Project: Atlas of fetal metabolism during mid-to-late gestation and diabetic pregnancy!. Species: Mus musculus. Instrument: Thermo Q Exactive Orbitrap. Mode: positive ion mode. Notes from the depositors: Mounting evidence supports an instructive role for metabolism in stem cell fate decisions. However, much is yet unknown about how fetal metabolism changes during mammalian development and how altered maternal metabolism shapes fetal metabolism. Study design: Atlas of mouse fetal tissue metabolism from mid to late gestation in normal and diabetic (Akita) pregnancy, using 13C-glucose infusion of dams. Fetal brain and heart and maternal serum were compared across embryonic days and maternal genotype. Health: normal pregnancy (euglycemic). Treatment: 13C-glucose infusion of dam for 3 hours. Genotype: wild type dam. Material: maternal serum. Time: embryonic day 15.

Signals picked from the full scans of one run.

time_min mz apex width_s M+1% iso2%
22.91 174.1485 1.6e4 27 - -
22.91 255.2312 1.6e4 16 - -
22.91 146.1173 1.5e4 27 - -
22.91 163.0750 1.5e4 30 - -
22.91 376.3410 1.5e4 13 - -
22.91 384.2200 1.5e4 27 - -
22.91 161.0958 1.5e4 27 - -
22.91 160.1329 1.5e4 75 - -
22.91 268.1899 1.4e4 16 - -
22.91 294.2055 1.4e4 13 - -
22.91 336.3248 1.3e4 13 - -
22.91 188.1642 1.3e4 27 - -
22.91 428.2741 1.2e4 13 - -
22.91 232.1901 1.2e4 23 - -
22.91 298.2732 1.1e4 20 - -
22.91 170.1536 1.1e4 23 - -
22.91 203.0522 1.1e4 37 - -
22.91 335.1566 1.1e4 20 - -
22.91 311.9438 1.1e4 245 - -
22.91 223.1685 1.0e4 23 - -
22.91 264.1951 1.0e4 13 - -
22.91 119.0856 1.0e4 20 - -
22.97 237.1955 2.5e5 20 15 -
22.97 238.1795 1.1e5 20 - -
22.97 158.1536 9.7e4 20 - -
22.97 250.1795 8.8e4 20 21 -
22.97 224.2003 7.3e4 17 - -
22.97 228.2316 6.8e4 17 - -
22.97 330.1688 6.6e4 20 21 -
22.97 272.2576 5.8e4 16 - -
22.97 122.0811 4.5e4 352 - -
22.97 212.1777 4.3e4 16 - -
22.97 186.1849 4.1e4 17 - -
22.97 225.1955 3.3e4 17 - -
22.97 299.3046 3.0e4 34 - -
22.97 284.1958 2.9e4 77 - -
22.97 300.2887 2.8e4 13 - -
22.97 198.1849 2.7e4 17 - -
22.97 447.9127 2.7e4 13 - -
22.97 400.8861 2.3e4 52 - -
22.97 313.9823 2.2e4 37 - -
22.97 212.1312 2.2e4 33 - -
22.97 370.9809 2.1e4 30 - -
22.97 430.8864 2.1e4 13 - -
22.97 251.1749 1.9e4 17 - -
22.97 256.2263 1.7e4 17 - -
22.97 381.2962 1.7e4 17 - -
22.97 91.0540 1.5e4 17 - -
22.97 165.1020 1.5e4 23 - -
22.97 194.1534 1.5e4 20 - -
22.97 373.9439 1.4e4 270 - -
22.97 545.9973 1.3e4 34 - -
22.97 236.1638 1.2e4 13 - -
22.97 182.1172 1.2e4 23 - -
22.97 106.0864 1.2e4 45 - -
22.97 270.2785 1.1e4 13 - -
22.97 178.1222 1.0e4 24 - -
23.03 249.1954 1.8e5 20 17 -
23.03 256.2627 1.2e5 20 18 -
23.03 200.2005 5.8e4 17 - -
23.03 338.3405 5.7e4 20 25 -
23.03 172.1692 5.6e4 17 - -
23.03 212.0620 5.4e4 44 - -
23.03 210.1849 4.8e4 17 - -
23.03 220.1690 4.6e4 17 - -
23.03 212.1053 3.5e4 52 - -
23.03 180.1015 3.4e4 23 - -
23.03 231.1158 3.2e4 34 - -
23.03 151.0863 3.2e4 23 - -
23.03 181.1331 3.2e4 17 - -
23.03 214.2161 3.0e4 13 - -
23.03 223.1799 2.4e4 13 - -
23.03 284.2938 2.3e4 23 - -
23.03 144.1380 2.3e4 23 - -
23.03 241.0851 2.2e4 13 - -
23.03 242.2470 2.1e4 13 - -
23.03 156.1380 2.0e4 20 - -
23.03 396.9145 1.9e4 88 - -
23.03 264.2063 1.9e4 13 - -
23.03 222.1845 1.6e4 17 - -
23.03 168.1379 1.0e4 150 - -
23.03 212.1367 1.0e4 58 - -
23.03 176.1067 8.9e3 13 - -
23.08 169.1332 7.6e4 23 - -
23.08 236.0729 6.2e4 23 - -
23.08 236.2003 2.2e4 17 - -
23.08 433.3555 2.2e4 24 - -
23.08 391.9590 2.0e4 203 - -
23.08 162.0910 1.9e4 20 - -
23.08 226.1220 1.8e4 13 - -
23.08 122.0964 1.1e4 13 - -
23.08 164.1067 1.1e4 17 - -
23.08 179.1175 1.0e4 27 - -
23.08 125.1072 9.0e3 13 - -
23.14 220.1326 1.0e5 17 12 -
23.14 202.1222 8.8e4 13 - -
23.14 181.1695 2.9e4 17 - -
23.14 195.1852 2.7e4 13 - -
23.14 245.2005 1.7e4 13 - -
23.14 139.1227 1.6e4 17 - -
23.14 250.9869 1.4e4 13 - -
23.14 147.0760 1.4e4 128 - -
23.14 261.1951 1.0e4 14 - -
23.14 250.1905 9.8e3 24 - -
23.20 246.2420 2.6e5 18 14 -
23.20 158.0961 4.0e4 20 - -
23.20 226.1585 1.9e4 18 - -
23.20 198.0909 1.6e4 18 - -
23.20 175.1186 1.0e4 35 - -
23.20 331.0434 9.5e3 18 - -
23.25 122.0600 9.8e4 24 - -
23.25 218.2108 7.7e4 18 - -
23.25 144.0805 2.1e4 21 - -
23.25 315.0786 1.7e4 21 - -
23.25 219.1485 1.2e4 61 - -
23.25 195.1126 1.1e4 24 - -
23.25 614.5695 9.8e3 39 - -
23.25 171.0877 8.4e3 35 - -
23.25 308.0898 5.1e3 50 - -
23.31 138.0659 2.3e4 42 - -
23.31 184.1692 2.0e4 35 - -
23.31 198.0548 1.1e4 14 - -
23.31 234.0904 5.9e3 54 - -
23.31 122.0270 4.9e3 50 - -
23.31 173.1361 4.8e3 155 - -
23.31 338.8826 4.4e3 40 - -
23.37 212.1740 2.6e4 21 - -
23.37 212.1258 2.3e4 25 - -
23.37 147.0549 5.5e3 18 - -
23.37 91.0545 4.5e3 43 - -
23.43 212.0639 8.5e3 40 - -
23.43 642.6003 5.4e3 36 - -
23.43 392.9583 4.6e3 62 - -
23.49 144.9818 1.6e5 42 5 -
23.55 270.3143 6.7e3 43 - -
23.55 129.0657 3.9e3 21 - -
23.61 151.0321 6.9e3 14 - -
23.61 298.3457 5.7e3 40 - -
23.61 213.1951 4.1e3 18 - -
23.61 103.9551 3.9e3 18 - -
23.67 212.0100 1.5e4 14 - -
23.67 212.0722 6.1e3 25 - -
23.67 873.7704 6.0e3 87 - -
23.67 209.0598 4.2e3 29 - -
23.67 85.0512 4.1e3 54 - -
23.67 500.8881 3.7e3 65 - -
23.73 214.2522 1.7e4 61 - -
23.79 242.2833 2.3e4 50 17 -
23.79 196.0124 5.4e3 90 - -
23.79 169.0014 4.2e3 54 - -
23.79 137.0246 3.9e3 44 - -
23.79 171.1060 3.4e3 36 - -
23.85 347.0154 5.3e3 40 - -
23.85 164.9701 4.7e3 80 - -
23.85 214.9829 4.0e3 94 - -
23.85 181.9965 4.0e3 47 - -
23.85 110.0601 3.4e3 25 - -
23.91 200.9675 7.4e3 204 - -
23.91 924.7954 4.3e3 32 - -
23.97 874.7821 1.7e4 116 69 -
23.97 194.9968 1.0e4 137 - -
23.97 346.0190 8.3e3 94 - -
23.97 922.7812 5.1e3 55 - -
23.97 125.0959 4.2e3 148 - -
23.97 690.6158 3.9e3 54 - -
24.03 193.0014 2.8e4 148 - -
24.03 178.9857 1.8e4 150 - -
24.03 212.1048 1.5e4 44 - -
24.03 872.7673 8.7e3 91 - -
24.03 212.0805 8.1e3 33 - -
24.03 180.9811 7.6e3 158 - -
24.03 898.7810 4.7e3 51 - -
24.03 207.0171 3.9e3 29 - -
24.09 877.8004 8.5e3 137 57 -
24.09 244.2625 5.2e3 25 - -
24.09 513.9430 4.1e3 40 - -
24.09 210.0277 4.0e3 47 - -
24.09 217.0813 3.4e3 29 - -
24.15 714.6151 4.3e3 40 - -
24.21 212.0731 8.7e3 33 - -
24.21 295.9716 7.3e3 253 - -
24.21 902.8132 3.5e3 29 - -
24.21 319.1652 3.4e3 29 - -
24.27 876.7965 1.2e4 140 - -
24.27 212.1157 7.7e3 44 - -
24.27 226.0971 4.3e3 105 - -
24.27 424.3615 3.8e3 15 - -
24.33 143.0699 4.0e3 94 - -
24.46 900.7970 5.3e3 73 - -
24.46 300.9271 5.3e3 263 - -
24.52 346.0079 5.0e3 69 - -
24.52 241.2155 4.1e3 100 - -
24.58 265.1654 3.9e3 29 - -
24.64 194.1537 4.7e3 65 - -
24.64 110.0602 3.7e3 29 - -
24.70 212.0802 8.9e3 29 - -
24.70 231.1582 5.0e3 84 - -
24.70 258.2054 4.3e3 55 - -
24.76 258.2782 5.7e3 62 - -
24.76 232.1899 4.5e3 69 - -
24.88 212.0129 3.3e4 29 - -
24.88 171.0529 1.0e4 105 - -
24.88 215.1570 4.8e3 105 - -
24.88 242.1743 4.2e3 83 - -
24.88 408.3668 4.0e3 36 - -
24.94 212.0754 8.7e3 61 - -
24.94 230.1170 4.4e3 54 - -
24.94 324.1429 4.0e3 44 - -
25.00 370.1846 4.5e3 76 - -
25.00 134.0806 4.0e3 18 - -
25.06 171.1199 7.0e3 47 - -
25.06 241.1787 4.0e3 65 - -
25.06 183.1738 3.7e3 47 - -
25.12 209.0596 4.9e3 43 - -
25.12 241.1438 4.2e3 32 - -
25.24 113.0961 4.6e3 115 - -
25.24 257.2210 4.3e3 123 - -
25.24 193.1582 4.2e3 61 - -
25.30 230.2471 7.3e4 39 14 -
25.30 251.1267 5.1e3 239 - -
25.30 140.0702 4.7e3 138 - -
25.30 104.0987 4.5e3 25 - -
25.30 215.1570 4.1e3 25 - -
25.36 304.2987 1.3e4 50 - -
25.36 409.2429 6.8e3 179 - -
25.36 237.1847 4.4e3 86 - -
25.36 224.0908 3.7e3 50 - -
25.42 138.0910 4.4e3 126 - -
25.42 211.1433 4.3e3 112 - -
25.42 144.0804 4.1e3 50 - -
25.42 380.3354 4.1e3 28 - -
25.48 134.0806 5.4e3 39 - -
25.48 243.1945 4.6e3 154 - -
25.48 179.1174 4.6e3 50 - -
25.48 179.1062 4.1e3 72 - -
25.53 247.2258 4.6e3 121 - -
25.53 159.0647 4.5e3 96 - -
25.53 138.0546 4.4e3 151 - -
25.53 137.0958 4.3e3 194 - -
25.53 331.1850 3.7e3 28 - -
25.59 229.1259 4.0e3 32 - -
25.65 212.0628 2.5e4 21 - -
25.65 212.1050 2.1e4 97 - -
25.65 171.1197 7.5e3 53 - -
25.65 195.1373 5.2e3 35 - -
25.65 171.1062 5.0e3 117 - -
25.65 341.2168 4.9e3 71 - -
25.65 199.0962 4.5e3 35 - -
25.65 183.1739 4.2e3 21 - -
25.65 101.0599 3.8e3 71 - -
25.71 148.0964 5.2e3 43 - -
25.71 215.1382 4.4e3 116 - -
25.71 318.9375 4.2e3 82 - -
25.71 174.0755 3.8e3 18 - -
25.77 202.2159 2.7e4 35 - -
25.77 228.2677 7.7e3 89 - -
25.77 309.3251 5.4e3 50 - -
25.77 251.1995 4.2e3 78 - -
25.77 262.9423 3.9e3 35 - -
25.83 171.1713 1.3e4 110 - -
25.83 226.0971 4.5e3 28 - -
25.83 371.3142 4.4e3 130 - -
25.89 171.1045 5.6e3 132 - -
25.95 194.1536 5.0e3 42 - -
25.95 170.1536 4.9e3 175 - -
25.95 338.3403 4.2e3 39 - -
26.01 212.0143 2.8e4 53 - -
26.07 212.1291 3.6e4 46 - -
26.13 212.0710 7.7e3 53 - -
26.13 226.1589 4.6e3 42 - -
26.13 154.1221 4.5e3 25 - -
26.13 331.1721 4.5e3 53 - -
26.13 343.2043 4.5e3 53 - -
26.13 222.1688 3.7e3 35 - -
26.18 171.1198 7.9e3 46 - -
26.18 214.2522 5.3e3 63 - -
26.18 155.0810 3.8e3 32 - -
26.18 214.1428 3.7e3 32 - -
26.24 212.1753 4.1e4 21 - -
26.24 268.1533 4.3e3 231 - -
26.36 200.2366 8.6e3 88 - -
26.36 213.1952 7.0e3 53 - -
26.36 214.2160 6.4e3 35 - -
26.36 199.1323 4.3e3 74 - -
26.36 316.1607 4.0e3 35 - -
26.48 174.1847 6.5e3 42 - -
26.48 209.0594 4.2e3 28 - -
26.53 158.1899 4.3e4 63 9 -
26.53 186.2211 3.7e4 124 14 -
26.53 171.1198 7.1e3 28 - -
26.53 232.1900 5.1e3 91 - -
26.53 161.0957 4.4e3 67 - -
26.53 242.1743 4.2e3 14 - -
26.53 175.1185 3.8e3 46 - -
26.59 212.0116 3.3e4 46 - -
26.59 245.2101 4.5e3 133 - -
26.65 170.0808 3.6e3 28 - -
26.71 204.0859 4.3e3 147 - -
26.71 370.1848 4.2e3 49 - -
26.71 408.3670 4.1e3 25 - -
26.83 212.1045 2.3e4 84 - -
26.83 138.0910 4.0e3 94 - -
26.95 299.1590 4.0e3 28 - -
27.00 212.0144 3.4e4 38 - -
27.06 212.1787 3.1e4 52 - -
27.06 122.0963 4.9e3 224 - -
27.06 159.1569 4.1e3 31 - -
27.06 468.3874 4.0e3 31 - -
27.06 262.9426 3.8e3 49 - -
27.12 243.1946 4.3e3 42 - -
27.12 257.2211 4.0e3 39 - -
27.24 211.1433 4.9e3 74 - -
27.29 171.1198 7.1e3 38 - -
27.35 331.1720 4.4e3 14 - -
27.35 309.1795 3.9e3 45 - -
27.35 174.0756 3.8e3 18 - -
27.41 212.0622 4.0e4 28 - -
27.41 239.2364 4.3e3 56 - -
27.41 338.3405 4.0e3 59 - -
27.47 212.1366 1.2e4 148 - -
27.47 171.1062 4.8e3 41 - -
27.47 242.1744 4.7e3 21 - -
27.47 89.0712 4.7e3 31 - -
27.47 240.1349 4.4e3 28 - -
27.47 223.1682 4.2e3 31 - -
27.52 212.1243 1.8e4 17 - -
27.52 216.2316 4.6e3 28 - -
27.52 113.0961 4.3e3 49 - -
27.52 265.1650 3.9e3 34 - -
27.64 422.1833 4.5e3 48 - -
